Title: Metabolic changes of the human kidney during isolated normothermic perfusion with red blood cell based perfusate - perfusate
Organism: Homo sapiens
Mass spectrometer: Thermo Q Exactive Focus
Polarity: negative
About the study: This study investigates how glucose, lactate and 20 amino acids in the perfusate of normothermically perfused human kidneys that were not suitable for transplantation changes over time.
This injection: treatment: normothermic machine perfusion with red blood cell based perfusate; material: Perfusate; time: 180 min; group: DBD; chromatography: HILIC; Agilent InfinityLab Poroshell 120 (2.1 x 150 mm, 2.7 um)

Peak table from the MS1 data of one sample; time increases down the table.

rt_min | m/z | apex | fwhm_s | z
19.24 | 76.970 | 9.7e4 | 2 | -
19.24 | 112.955 | 3.9e4 | 79 | -
19.24 | 125.900 | 3.4e4 | 7 | -
19.26 | 76.970 | 1.0e5 | 2 | -
19.26 | 78.959 | 3.6e4 | 4 | -
19.26 | 78.958 | 3.6e4 | 15 | -
19.28 | 79.956 | 3.2e4 | 4 | -
19.29 | 119.000 | 4.8e4 | 22 | -
19.29 | 95.980 | 2.1e5 | 119 | -
19.30 | 292.086 | 1.1e5 | 53 | 1
19.30 | 349.098 | 8.4e4 | 135 | -
19.30 | 158.952 | 7.8e4 | 46 | -
19.30 | 125.900 | 3.7e4 | 7 | -
19.30 | 290.107 | 3.4e4 | 60 | -
19.31 | 289.075 | 2.2e5 | 63 | 1
19.31 | 316.044 | 1.2e5 | 51 | -
19.31 | 188.059 | 4.8e4 | 104 | -
19.31 | 273.883 | 1.7e5 | 187 | -
19.31 | 137.035 | 3.4e4 | 221 | -
19.32 | 78.959 | 3.7e4 | 4 | -
19.32 | 437.059 | 2.9e4 | 91 | -
19.34 | 76.970 | 1.2e5 | 3 | -
19.36 | 125.900 | 4.0e4 | 4 | -
19.37 | 270.062 | 4.8e4 | 32 | -
19.37 | 79.956 | 3.4e4 | 3 | -
19.39 | 76.970 | 1.0e5 | 2 | -
19.40 | 236.928 | 7.0e4 | 65 | -
19.40 | 78.959 | 3.1e4 | 6 | -
19.40 | 177.903 | 3.0e4 | 140 | -
19.41 | 285.919 | 8.8e4 | 69 | -
19.42 | 167.057 | 1.9e5 | 272 | -
19.42 | 197.903 | 5.3e4 | 135 | -
19.43 | 76.970 | 1.1e5 | 4 | -
19.43 | 174.899 | 5.7e4 | 52 | -
19.45 | 79.956 | 3.2e4 | 4 | -
19.47 | 123.021 | 7.3e4 | 238 | -
19.47 | 316.963 | 2.9e4 | 99 | -
19.47 | 140.986 | 7.4e4 | 2 | -
19.47 | 125.900 | 5.6e4 | 12 | -
19.49 | 232.979 | 1.5e5 | 131 | -
19.49 | 79.956 | 3.5e4 | 7 | -
19.51 | 248.988 | 3.0e4 | 22 | -
19.52 | 140.986 | 8.1e4 | 18 | -
19.56 | 76.970 | 1.1e5 | 6 | -
19.57 | 119.001 | 4.3e4 | 3 | -
19.57 | 348.934 | 3.7e4 | 68 | -
19.58 | 270.888 | 4.7e4 | 159 | -
19.60 | 125.900 | 3.6e4 | 7 | -
19.61 | 288.082 | 1.1e5 | 111 | -
19.61 | 272.063 | 1.1e5 | 94 | -
19.66 | 76.970 | 1.2e5 | 2 | -
19.67 | 436.059 | 1.0e5 | 149 | -
19.68 | 615.174 | 8.0e4 | 116 | -
19.68 | 119.000 | 4.6e4 | 5 | -
19.70 | 76.970 | 1.2e5 | 4 | -
19.70 | 125.900 | 4.3e4 | 8 | -
19.73 | 119.070 | 4.3e4 | 10 | -
19.74 | 616.175 | 2.8e4 | 59 | -
19.77 | 187.072 | 3.1e4 | 84 | -
19.77 | 119.000 | 4.0e4 | 4 | -
19.78 | 368.081 | 1.2e5 | 144 | -
19.78 | 132.030 | 3.1e4 | 58 | -
19.80 | 244.961 | 7.8e4 | 222 | -
19.80 | 125.900 | 4.6e4 | 6 | -
19.81 | 79.956 | 3.4e4 | 13 | -
19.81 | 96.977 | 1.4e5 | 107 | -
19.81 | 147.946 | 4.4e4 | 260 | -
19.82 | 118.999 | 3.6e4 | 3 | -
19.84 | 125.900 | 4.1e4 | 10 | -
19.86 | 186.077 | 8.6e4 | 125 | -
19.86 | 76.970 | 1.2e5 | 9 | -
19.86 | 153.992 | 4.3e4 | 233 | -
19.88 | 119.000 | 4.4e4 | 11 | -
19.89 | 249.986 | 4.5e4 | 48 | -
19.91 | 76.970 | 1.2e5 | 5 | -
19.91 | 119.069 | 4.3e4 | 10 | -
19.93 | 79.956 | 3.1e4 | 10 | -
19.93 | 222.968 | 2.8e4 | 67 | -
19.96 | 140.986 | 6.6e4 | 30 | -
19.97 | 125.900 | 4.1e4 | 4 | -
19.97 | 168.050 | 1.6e5 | 314 | -
19.97 | 220.971 | 6.4e4 | 81 | -
19.98 | 556.155 | 7.1e4 | 142 | -
19.98 | 229.119 | 6.2e4 | 91 | -
19.98 | 292.114 | 3.9e4 | 71 | -
20.00 | 76.970 | 1.2e5 | 2 | -
20.00 | 157.976 | 5.3e4 | 219 | -
20.00 | 119.070 | 3.6e4 | 9 | -
20.00 | 232.924 | 3.4e4 | 110 | -
20.02 | 96.977 | 1.6e5 | 11 | -
20.02 | 119.001 | 3.8e4 | 10 | -
20.02 | 173.957 | 1.0e5 | 169 | -
20.04 | 313.930 | 5.2e4 | 115 | -
20.07 | 76.970 | 1.3e5 | 5 | -
20.08 | 208.934 | 2.1e5 | 107 | -
20.08 | 237.949 | 1.2e5 | 99 | -
20.10 | 125.900 | 4.3e4 | 2 | -
20.11 | 96.985 | 4.1e4 | 248 | -
20.12 | 125.900 | 4.3e4 | 11 | -
20.13 | 79.956 | 3.1e4 | 2 | -
20.14 | 119.070 | 3.3e4 | 3 | -
20.16 | 76.970 | 1.3e5 | 2 | -
20.19 | 144.975 | 6.5e4 | 240 | -
20.19 | 125.900 | 4.1e4 | 6 | -
20.19 | 214.022 | 3.4e4 | 85 | -
20.20 | 76.970 | 1.3e5 | 5 | -
20.20 | 79.956 | 3.0e4 | 4 | -
20.21 | 248.989 | 4.4e4 | 53 | -
20.23 | 304.078 | 5.0e4 | 95 | -
20.26 | 210.931 | 8.4e4 | 107 | -
20.27 | 119.070 | 3.2e4 | 9 | -
20.27 | 79.956 | 3.0e4 | 4 | -
20.28 | 76.970 | 1.2e5 | 3 | -
20.32 | 154.947 | 1.2e5 | 162 | -
20.32 | 151.026 | 1.0e5 | 188 | -
20.33 | 96.977 | 1.5e5 | 5 | -
20.33 | 140.986 | 5.4e4 | 10 | -
20.34 | 162.893 | 5.4e4 | 221 | -
20.35 | 555.153 | 2.5e5 | 134 | -
20.35 | 76.970 | 1.3e5 | 4 | -
20.37 | 79.956 | 3.3e4 | 2 | -
20.38 | 125.900 | 4.1e4 | 14 | -
20.39 | 577.135 | 3.2e4 | 127 | -
20.41 | 96.977 | 1.4e5 | 3 | -
20.43 | 125.900 | 5.5e4 | 16 | -
20.46 | 236.953 | 9.0e4 | 120 | -
20.50 | 96.977 | 1.5e5 | 4 | -
20.51 | 119.001 | 3.4e4 | 4 | -
20.52 | 140.986 | 5.3e4 | 5 | -
20.54 | 96.977 | 1.4e5 | 3 | -
20.54 | 79.956 | 2.9e4 | 4 | -
20.55 | 95.980 | 2.4e5 | 223 | -
20.60 | 76.970 | 1.4e5 | 15 | -
20.60 | 140.986 | 5.2e4 | 13 | -
20.61 | 96.977 | 1.5e5 | 4 | -
20.61 | 79.956 | 2.9e4 | 6 | -
20.64 | 557.149 | 4.3e4 | 131 | -
20.65 | 364.055 | 9.2e4 | 187 | -
20.65 | 237.871 | 4.2e4 | 144 | -
20.66 | 96.977 | 1.5e5 | 3 | -
20.66 | 76.970 | 1.2e5 | 2 | -
20.68 | 76.970 | 1.3e5 | 2 | -
20.73 | 96.977 | 1.3e5 | 3 | -
20.73 | 125.900 | 4.4e4 | 10 | -
20.75 | 240.870 | 6.0e4 | 146 | -
20.76 | 76.970 | 1.4e5 | 4 | -
20.77 | 96.977 | 1.4e5 | 3 | -
20.77 | 140.986 | 5.5e4 | 3 | -
20.81 | 119.000 | 3.1e4 | 11 | -
20.83 | 96.977 | 1.4e5 | 4 | -
20.83 | 76.970 | 1.4e5 | 5 | -
20.86 | 125.900 | 3.9e4 | 8 | -
20.87 | 119.069 | 2.9e4 | 24 | -
20.91 | 96.977 | 1.5e5 | 4 | -
20.95 | 143.915 | 1.3e5 | 220 | -
20.96 | 96.977 | 1.5e5 | 3 | -
20.98 | 76.970 | 1.4e5 | 8 | -
20.98 | 96.977 | 1.4e5 | 2 | -
20.99 | 125.900 | 4.1e4 | 10 | -
21.00 | 140.986 | 4.7e4 | 12 | -
21.07 | 118.932 | 3.6e4 | 171 | -
21.07 | 96.977 | 1.5e5 | 4 | -
21.09 | 238.870 | 4.1e4 | 163 | -
21.10 | 125.900 | 3.6e4 | 9 | -
21.11 | 119.070 | 2.9e4 | 29 | -
21.12 | 96.977 | 1.4e5 | 3 | -
21.15 | 140.986 | 4.5e4 | 20 | -
21.19 | 234.872 | 3.9e4 | 146 | -
21.21 | 96.977 | 1.4e5 | 6 | -
21.23 | 125.900 | 3.4e4 | 8 | -
21.27 | 160.892 | 3.8e4 | 204 | -
21.28 | 96.977 | 1.4e5 | 3 | -
21.30 | 76.970 | 1.5e5 | 22 | -
21.30 | 308.060 | 1.1e5 | 202 | -
21.34 | 176.983 | 8.3e4 | 256 | -
21.35 | 96.977 | 1.4e5 | 8 | -
21.36 | 125.900 | 3.5e4 | 4 | -
21.40 | 140.986 | 4.4e4 | 100 | -
21.42 | 336.898 | 4.0e4 | 142 | -
21.46 | 96.977 | 1.3e5 | 2 | -
21.47 | 370.060 | 1.5e5 | 189 | -
21.47 | 125.900 | 3.5e4 | 5 | -
21.47 | 176.895 | 3.5e4 | 150 | -
21.49 | 125.900 | 3.3e4 | 3 | -
21.50 | 96.977 | 1.4e5 | 3 | -
21.50 | 98.967 | 6.3e4 | 183 | -
21.50 | 169.834 | 6.1e4 | 114 | -
21.54 | 125.900 | 3.3e4 | 4 | -
21.58 | 468.029 | 4.5e4 | 158 | -
21.59 | 96.977 | 1.3e5 | 3 | -
21.64 | 188.965 | 3.2e4 | 170 | -
21.66 | 96.977 | 1.3e5 | 6 | -
21.68 | 156.894 | 3.5e4 | 177 | -
21.74 | 96.977 | 1.4e5 | 2 | -
21.77 | 134.973 | 7.4e4 | 169 | -
21.78 | 96.977 | 1.2e5 | 7 | -
21.78 | 324.051 | 6.3e4 | 151 | -
21.78 | 125.900 | 3.3e4 | 15 | -
21.88 | 167.836 | 5.4e4 | 109 | -
21.88 | 125.900 | 3.3e4 | 8 | -
21.89 | 96.977 | 1.3e5 | 3 | -
21.91 | 257.939 | 3.6e4 | 104 | -
21.92 | 118.927 | 1.1e5 | 229 | -
21.92 | 316.889 | 7.1e4 | 169 | -
21.92 | 198.954 | 5.2e4 | 148 | -
21.92 | 171.831 | 3.2e4 | 110 | -
21.95 | 96.977 | 1.3e5 | 2 | -
21.95 | 159.894 | 3.5e4 | 200 | -
21.96 | 311.168 | 6.4e4 | 169 | -
21.97 | 96.977 | 1.2e5 | 4 | -
21.99 | 125.900 | 3.0e4 | 8 | -
22.05 | 96.977 | 1.3e5 | 6 | -
22.05 | 174.955 | 3.6e4 | 4 | -
22.05 | 161.072 | 3.2e4 | 301 | -
22.06 | 129.092 | 6.4e4 | 266 | -
22.09 | 125.900 | 3.4e4 | 4 | -
22.09 | 174.956 | 3.8e4 | 10 | -
22.19 | 96.977 | 1.2e5 | 16 | -
22.19 | 125.900 | 3.7e4 | 5 | -
22.23 | 174.956 | 3.0e4 | 16 | -
22.29 | 134.080 | 3.3e4 | 105 | -
22.32 | 125.900 | 3.6e4 | 13 | -
22.36 | 196.853 | 5.0e4 | 107 | -
22.36 | 257.239 | 3.7e4 | 118 | -
22.37 | 206.163 | 2.8e4 | 130 | -
22.38 | 217.878 | 4.2e4 | 85 | -
22.38 | 136.863 | 3.3e4 | 107 | -
22.42 | 205.159 | 1.7e5 | 170 | -
22.42 | 187.051 | 5.1e4 | 186 | -
22.43 | 96.986 | 7.3e4 | 156 | -
22.43 | 96.977 | 1.1e5 | 4 | -
22.43 | 111.020 | 9.5e4 | 197 | -
22.44 | 87.045 | 7.6e4 | 197 | -
22.44 | 213.186 | 3.0e4 | 240 | -
22.46 | 145.077 | 9.8e4 | 146 | -
22.46 | 135.092 | 9.2e4 | 106 | -
22.47 | 180.078 | 4.1e4 | 109 | -
22.48 | 96.977 | 1.1e5 | 10 | -
22.49 | 404.014 | 1.1e5 | 155 | -
22.49 | 293.175 | 3.2e4 | 146 | -
22.49 | 315.253 | 2.9e4 | 80 | -
22.49 | 258.920 | 3.6e4 | 91 | -
22.49 | 350.076 | 3.3e4 | 76 | -
22.50 | 194.856 | 5.0e4 | 103 | -
22.50 | 164.091 | 3.8e4 | 120 | -
22.50 | 215.138 | 3.7e4 | 139 | -
22.50 | 125.900 | 3.3e4 | 6 | -
22.50 | 216.880 | 2.8e4 | 116 | -
22.51 | 276.931 | 9.0e4 | 130 | -
22.55 | 325.183 | 6.4e4 | 158 | -
22.55 | 114.934 | 1.6e5 | 231 | -
22.55 | 125.900 | 3.3e4 | 8 | -
22.56 | 322.055 | 1.5e5 | 167 | -
22.57 | 175.124 | 5.7e4 | 135 | -
22.63 | 178.962 | 3.3e4 | 127 | -
22.65 | 196.912 | 3.3e4 | 19 | -
22.66 | 126.905 | 3.5e4 | 129 | -
22.68 | 96.977 | 1.1e5 | 6 | -
22.70 | 125.900 | 3.0e4 | 6 | -
22.74 | 81.046 | 1.1e5 | 112 | -
22.74 | 192.077 | 3.7e4 | 114 | -
22.75 | 214.070 | 2.2e5 | 226 | -
22.75 | 270.088 | 8.4e4 | 135 | -
22.75 | 125.900 | 4.1e4 | 5 | -
22.76 | 187.107 | 1.9e5 | 184 | -
22.76 | 96.977 | 1.1e5 | 5 | -
22.78 | 160.954 | 6.7e4 | 135 | -
22.80 | 209.129 | 3.4e4 | 80 | -
22.80 | 151.043 | 2.8e4 | 114 | -
22.82 | 206.942 | 2.5e5 | 151 | -
22.82 | 101.061 | 9.7e4 | 192 | -
22.82 | 294.830 | 9.4e4 | 98 | -
22.82 | 101.981 | 4.9e4 | 57 | -
22.82 | 319.152 | 4.2e4 | 92 | -
22.82 | 210.088 | 1.3e5 | 116 | -
22.82 | 241.217 | 1.2e5 | 144 | -
22.83 | 199.170 | 7.4e4 | 318 | 1
22.83 | 160.061 | 2.8e4 | 125 | -
22.84 | 159.075 | 6.0e4 | 126 | -
22.84 | 118.004 | 3.8e4 | 152 | -
22.84 | 217.853 | 2.4e5 | 105 | -
22.84 | 281.248 | 1.6e5 | 110 | -
22.84 | 85.999 | 1.4e5 | 97 | -
22.84 | 214.859 | 1.1e5 | 101 | -
22.84 | 96.977 | 1.1e5 | 8 | -
22.84 | 84.009 | 1.0e5 | 174 | -
22.84 | 235.120 | 4.8e4 | 111 | -
22.84 | 339.199 | 4.3e4 | 129 | -
22.84 | 394.867 | 3.7e4 | 82 | -
22.84 | 159.939 | 3.5e4 | 106 | -
22.84 | 124.984 | 3.4e4 | 36 | -
22.86 | 125.900 | 3.3e4 | 3 | -
22.86 | 219.175 | 8.2e4 | 184 | -
22.86 | 131.061 | 3.9e4 | 99 | -
22.86 | 150.075 | 3.3e4 | 104 | -
22.89 | 125.900 | 3.2e4 | 2 | -
22.90 | 163.008 | 3.2e4 | 162 | -
22.90 | 228.205 | 3.2e4 | 124 | -
22.91 | 196.912 | 3.6e4 | 18 | -
22.91 | 147.056 | 2.8e4 | 54 | -
22.92 | 279.232 | 2.9e4 | 92 | -
22.93 | 161.108 | 8.6e4 | 127 | -
22.93 | 371.055 | 5.3e4 | 65 | -
22.93 | 116.010 | 5.2e4 | 107 | -
22.93 | 282.251 | 3.3e4 | 92 | -
22.93 | 141.067 | 3.2e4 | 96 | -
22.94 | 151.051 | 1.4e5 | 135 | -
22.94 | 132.868 | 1.3e5 | 122 | -
22.94 | 158.956 | 7.2e4 | 127 | -
22.95 | 137.892 | 4.4e4 | 105 | -
22.95 | 223.872 | 4.2e4 | 80 | -
22.95 | 119.061 | 6.8e4 | 131 | -
22.95 | 160.935 | 5.7e4 | 63 | -
22.95 | 105.989 | 5.3e4 | 45 | -
22.95 | 162.913 | 4.9e4 | 70 | -
22.95 | 125.900 | 3.3e4 | 4 | -
22.96 | 245.894 | 9.1e4 | 70 | -
22.96 | 130.087 | 6.8e4 | 200 | -
22.96 | 146.024 | 5.6e4 | 125 | -
22.96 | 339.926 | 4.7e4 | 57 | -
22.96 | 214.047 | 4.3e4 | 135 | -
22.96 | 297.152 | 2.9e4 | 102 | -
22.97 | 214.135 | 2.5e5 | 181 | -
22.97 | 227.201 | 1.9e5 | 158 | -
22.97 | 253.217 | 1.1e5 | 131 | -
22.97 | 244.897 | 9.5e4 | 52 | -
22.97 | 172.088 | 8.9e4 | 135 | -
22.97 | 218.852 | 6.3e4 | 86 | -
22.97 | 194.093 | 4.1e4 | 111 | -
22.97 | 295.830 | 2.8e4 | 70 | -
22.97 | 243.899 | 2.5e5 | 70 | -
22.97 | 123.056 | 2.1e5 | 133 | 1
22.97 | 135.894 | 1.9e5 | 111 | -
22.97 | 221.104 | 1.6e5 | 124 | -
22.97 | 132.900 | 1.0e5 | 106 | -
22.97 | 201.122 | 6.7e4 | 176 | -
22.98 | 123.988 | 9.6e4 | 157 | -
22.98 | 189.139 | 8.7e4 | 116 | -
22.98 | 201.906 | 3.3e4 | 44 | -
22.99 | 115.921 | 3.8e4 | 103 | -
22.99 | 150.111 | 3.1e4 | 86 | -
22.99 | 156.921 | 2.8e4 | 86 | -
23.00 | 357.937 | 6.8e4 | 46 | -
23.00 | 269.248 | 6.5e4 | 135 | 1
23.00 | 221.874 | 6.3e4 | 77 | -
23.01 | 333.131 | 3.0e4 | 57 | -
23.03 | 232.924 | 3.8e4 | 2 | -
